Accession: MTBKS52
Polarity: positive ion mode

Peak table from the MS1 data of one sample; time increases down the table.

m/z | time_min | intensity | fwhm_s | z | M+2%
101.509 | 15.28 | 4.5e1 | 45 | - | -
522.508 | 15.28 | 4.0e1 | 5 | - | -
606.597 | 15.28 | 3.6e1 | 4 | - | -
138.976 | 15.28 | 3.2e1 | 4 | - | -
137.968 | 15.28 | 2.8e1 | 5 | - | -
577.549 | 15.28 | 1.9e1 | 4 | - | -
600.561 | 15.28 | 1.7e1 | 4 | - | -
588.547 | 15.29 | 2.4e1 | 4 | - | -
154.994 | 15.29 | 2.2e1 | 6 | - | -
480.452 | 15.29 | 2.0e1 | 10 | - | -
514.530 | 15.29 | 1.9e1 | 5 | - | -
558.484 | 15.29 | 1.8e1 | 5 | - | -
224.998 | 15.29 | 1.7e1 | 6 | - | -
592.276 | 15.30 | 5.1e1 | 4 | - | -
566.566 | 15.30 | 4.3e1 | 10 | - | -
576.555 | 15.30 | 3.4e1 | 7 | - | -
596.622 | 15.30 | 2.6e1 | 8 | - | -
124.967 | 15.30 | 1.8e1 | 13 | - | -
297.087 | 15.31 | 4.6e1 | 3 | - | -
508.494 | 15.31 | 3.2e1 | 5 | - | -
423.315 | 15.31 | 3.1e1 | 4 | - | -
586.203 | 15.31 | 3.1e1 | 4 | - | -
568.577 | 15.31 | 2.4e1 | 4 | - | -
591.566 | 15.31 | 1.9e1 | 8 | - | -
103.960 | 15.31 | 1.8e1 | 14 | - | -
281.059 | 15.31 | 7.3e1 | 4 | - | -
632.080 | 15.31 | 5.6e1 | 3 | 1 | -
692.998 | 15.31 | 3.7e1 | 3 | - | -
548.520 | 15.31 | 3.6e1 | 24 | - | -
587.073 | 15.31 | 3.3e1 | 3 | - | -
296.540 | 15.31 | 2.8e1 | 4 | - | -
695.000 | 15.31 | 2.8e1 | 2 | - | -
580.208 | 15.31 | 2.7e1 | 5 | - | -
564.141 | 15.31 | 2.6e1 | 4 | - | -
393.217 | 15.31 | 2.0e1 | 4 | - | -
539.546 | 15.31 | 1.9e1 | 7 | - | -
167.993 | 15.31 | 1.9e1 | 10 | - | -
296.039 | 15.32 | 3.8e1 | 4 | - | -
446.122 | 15.32 | 3.4e1 | 4 | - | -
447.125 | 15.32 | 2.8e1 | 4 | - | -
582.604 | 15.33 | 3.0e1 | 6 | - | -
114.018 | 15.33 | 2.5e1 | 23 | - | -
270.285 | 15.33 | 1.9e1 | 3 | - | -
145.959 | 15.34 | 6.2e1 | 33 | - | -
494.820 | 15.34 | 1.9e1 | 4 | - | -
559.519 | 15.34 | 1.6e1 | 6 | - | -
536.525 | 15.35 | 4.5e1 | 18 | - | -
567.575 | 15.35 | 2.5e1 | 7 | - | -
505.260 | 15.35 | 2.3e1 | 2 | - | -
492.455 | 15.35 | 1.9e1 | 12 | - | -
467.277 | 15.35 | 1.8e1 | 5 | - | -
828.547 | 15.36 | 4.1e1 | 5 | - | -
284.917 | 15.36 | 3.9e1 | 8 | - | -
496.493 | 15.36 | 3.6e1 | 3 | - | -
142.966 | 15.36 | 1.7e1 | 8 | - | -
341.935 | 15.36 | 5.3e1 | 9 | - | -
506.476 | 15.36 | 2.2e1 | 14 | - | -
224.992 | 15.36 | 1.7e1 | 5 | - | -
241.887 | 15.37 | 4.5e1 | 4 | - | -
494.478 | 15.37 | 3.6e1 | 7 | - | -
588.558 | 15.37 | 3.4e1 | 7 | - | -
574.539 | 15.37 | 3.1e1 | 5 | - | -
624.646 | 15.37 | 2.4e1 | 5 | - | -
270.281 | 15.37 | 1.7e1 | 3 | - | -
142.994 | 15.38 | 3.7e1 | 12 | - | -
646.641 | 15.38 | 2.8e1 | 8 | - | -
338.344 | 15.38 | 2.7e1 | 7 | - | -
258.895 | 15.38 | 2.1e1 | 3 | - | -
158.968 | 15.39 | 5.0e1 | 16 | - | -
578.564 | 15.39 | 4.1e1 | 18 | - | -
137.969 | 15.39 | 3.3e1 | 16 | - | -
622.629 | 15.39 | 3.0e1 | 8 | - | -
579.567 | 15.39 | 2.8e1 | 10 | - | -
549.529 | 15.39 | 2.6e1 | 4 | - | -
178.995 | 15.39 | 2.3e1 | 14 | - | -
644.619 | 15.40 | 2.9e1 | 6 | - | -
523.510 | 15.40 | 2.6e1 | 7 | - | -
447.258 | 15.40 | 2.4e1 | 3 | - | -
555.577 | 15.40 | 2.1e1 | 6 | - | -
638.667 | 15.40 | 1.8e1 | 4 | - | -
635.648 | 15.40 | 1.6e1 | 5 | - | -
733.453 | 15.41 | 3.4e1 | 2 | - | -
600.562 | 15.41 | 2.8e1 | 4 | - | -
498.504 | 15.41 | 2.6e1 | 19 | - | -
313.273 | 15.42 | 5.0e1 | 6 | - | -
662.662 | 15.42 | 2.8e1 | 11 | - | -
577.548 | 15.42 | 1.9e1 | 6 | - | -
509.499 | 15.42 | 1.8e1 | 2 | - | -
258.898 | 15.42 | 1.7e1 | 4 | - | -
295.901 | 15.42 | 1.7e1 | 7 | - | -
128.955 | 15.42 | 1.7e1 | 13 | - | -
605.592 | 15.42 | 1.6e1 | 3 | - | -
550.532 | 15.42 | 5.4e1 | 16 | - | -
512.525 | 15.42 | 3.0e1 | 6 | - | -
616.589 | 15.42 | 2.6e1 | 6 | - | -
630.596 | 15.42 | 2.3e1 | 11 | - | -
733.458 | 15.43 | 6.4e1 | 7 | - | -
538.537 | 15.43 | 4.5e1 | 3 | - | -
674.646 | 15.43 | 2.2e1 | 2 | - | -
542.576 | 15.43 | 1.8e1 | 4 | - | -
562.538 | 15.44 | 4.7e1 | 11 | - | -
484.490 | 15.44 | 2.4e1 | 4 | - | -
827.503 | 15.44 | 2.2e1 | 4 | - | -
524.518 | 15.45 | 5.2e1 | 11 | - | -
549.525 | 15.45 | 2.4e1 | 3 | - | -
927.251 | 15.45 | 1.9e1 | 8 | - | -
468.462 | 15.45 | 1.7e1 | 5 | - | -
510.506 | 15.46 | 4.2e1 | 17 | 1 | -
586.533 | 15.46 | 3.3e1 | 10 | - | -
715.192 | 15.46 | 2.9e1 | 8 | - | -
593.594 | 15.46 | 2.6e1 | 8 | - | -
734.457 | 15.46 | 2.0e1 | 8 | - | -
638.674 | 15.46 | 2.0e1 | 4 | - | -
282.916 | 15.46 | 1.8e1 | 7 | - | -
447.258 | 15.46 | 1.7e1 | 3 | - | -
497.500 | 15.46 | 1.6e1 | 3 | - | -
284.915 | 15.47 | 3.3e1 | 15 | - | -
624.650 | 15.47 | 2.9e1 | 4 | - | -
286.905 | 15.47 | 2.3e1 | 8 | - | -
505.259 | 15.47 | 2.0e1 | 3 | - | -
597.629 | 15.47 | 1.8e1 | 7 | - | -
109.023 | 15.47 | 1.7e1 | 8 | - | -
589.554 | 15.47 | 1.7e1 | 5 | - | -
548.518 | 15.47 | 5.5e1 | 9 | - | -
604.592 | 15.47 | 4.3e1 | 8 | - | -
313.914 | 15.47 | 3.9e1 | 10 | - | -
138.981 | 15.47 | 3.7e1 | 3 | - | -
245.879 | 15.47 | 3.0e1 | 9 | - | -
551.540 | 15.47 | 2.7e1 | 8 | - | -
342.931 | 15.47 | 1.8e1 | 4 | - | -
556.474 | 15.47 | 1.7e1 | 8 | - | -
578.572 | 15.48 | 4.9e1 | 18 | - | -
580.580 | 15.48 | 4.4e1 | 11 | - | -
300.911 | 15.48 | 4.0e1 | 9 | - | -
632.625 | 15.48 | 3.0e1 | 8 | - | -
730.435 | 15.48 | 2.8e1 | 4 | - | -
532.482 | 15.48 | 2.7e1 | 5 | - | -
286.914 | 15.48 | 2.5e1 | 8 | - | -
341.937 | 15.49 | 4.7e1 | 6 | - | -
534.498 | 15.49 | 3.8e1 | 4 | - | -
579.575 | 15.49 | 3.0e1 | 6 | - | -
482.469 | 15.49 | 2.7e1 | 3 | - | -
103.958 | 15.49 | 2.0e1 | 13 | - | -
725.463 | 15.49 | 1.9e1 | 4 | - | -
668.630 | 15.49 | 1.9e1 | 5 | - | -
539.212 | 15.49 | 1.8e1 | 9 | - | -
458.835 | 15.49 | 1.6e1 | 3 | - | -
577.555 | 15.50 | 2.6e1 | 5 | - | -
728.510 | 15.50 | 2.4e1 | 3 | - | -
599.417 | 15.50 | 1.7e1 | 3 | - | -
442.337 | 15.51 | 2.9e1 | 2 | - | -
100.959 | 15.51 | 2.2e1 | 7 | - | -
314.912 | 15.51 | 1.7e1 | 4 | - | -
495.306 | 15.51 | 1.6e1 | 4 | - | -
334.315 | 15.52 | 4.3e1 | 2 | - | -
512.519 | 15.52 | 3.3e1 | 12 | - | -
424.322 | 15.52 | 2.2e1 | 3 | - | -
674.674 | 15.53 | 1.8e1 | 4 | - | -
186.978 | 15.53 | 7.2e1 | 6 | - | -
113.966 | 15.53 | 6.4e1 | 6 | - | -
596.615 | 15.53 | 3.1e1 | 6 | - | -
646.640 | 15.53 | 3.1e1 | 3 | - | -
563.545 | 15.53 | 2.5e1 | 6 | - | -
183.966 | 15.53 | 2.3e1 | 6 | - | -
224.998 | 15.53 | 2.0e1 | 10 | - | -
597.611 | 15.53 | 1.8e1 | 5 | - | -
927.262 | 15.53 | 1.7e1 | 4 | - | -
413.280 | 15.53 | 1.7e1 | 4 | - | -
550.534 | 15.54 | 5.2e1 | 5 | - | -
634.626 | 15.54 | 3.8e1 | 4 | - | -
496.483 | 15.54 | 3.3e1 | 4 | 1 | -
676.679 | 15.54 | 2.0e1 | 4 | - | -
622.630 | 15.55 | 3.9e1 | 4 | - | -
313.271 | 15.55 | 3.4e1 | 5 | - | -
553.559 | 15.55 | 2.9e1 | 14 | - | -
518.480 | 15.55 | 2.5e1 | 3 | - | -
534.506 | 15.56 | 4.3e1 | 6 | - | -
614.572 | 15.56 | 3.0e1 | 8 | - | -
563.534 | 15.56 | 2.2e1 | 5 | - | -
676.669 | 15.56 | 2.1e1 | 5 | - | -
544.506 | 15.56 | 2.0e1 | 4 | - | -
568.589 | 15.57 | 3.7e1 | 4 | - | -
660.653 | 15.57 | 3.4e1 | 14 | - | -
494.474 | 15.57 | 2.5e1 | 4 | - | -
603.570 | 15.57 | 2.0e1 | 5 | - | -
621.616 | 15.57 | 1.7e1 | 4 | - | -
579.295 | 15.57 | 1.6e1 | 6 | - | -
593.284 | 15.58 | 6.5e1 | 3 | 1 | -
576.552 | 15.58 | 5.4e1 | 16 | - | -
524.524 | 15.58 | 4.8e1 | 17 | - | -
496.490 | 15.58 | 3.4e1 | 17 | - | -
591.573 | 15.58 | 2.9e1 | 2 | - | -
570.500 | 15.58 | 1.9e1 | 3 | - | -
492.457 | 15.58 | 1.9e1 | 7 | - | -
587.537 | 15.58 | 1.8e1 | 9 | - | -
500.518 | 15.58 | 1.6e1 | 6 | - | -
548.528 | 15.58 | 4.4e1 | 12 | - | -
644.614 | 15.58 | 2.9e1 | 9 | - | -
178.997 | 15.58 | 2.1e1 | 3 | - | -
556.465 | 15.58 | 1.8e1 | 5 | - | -
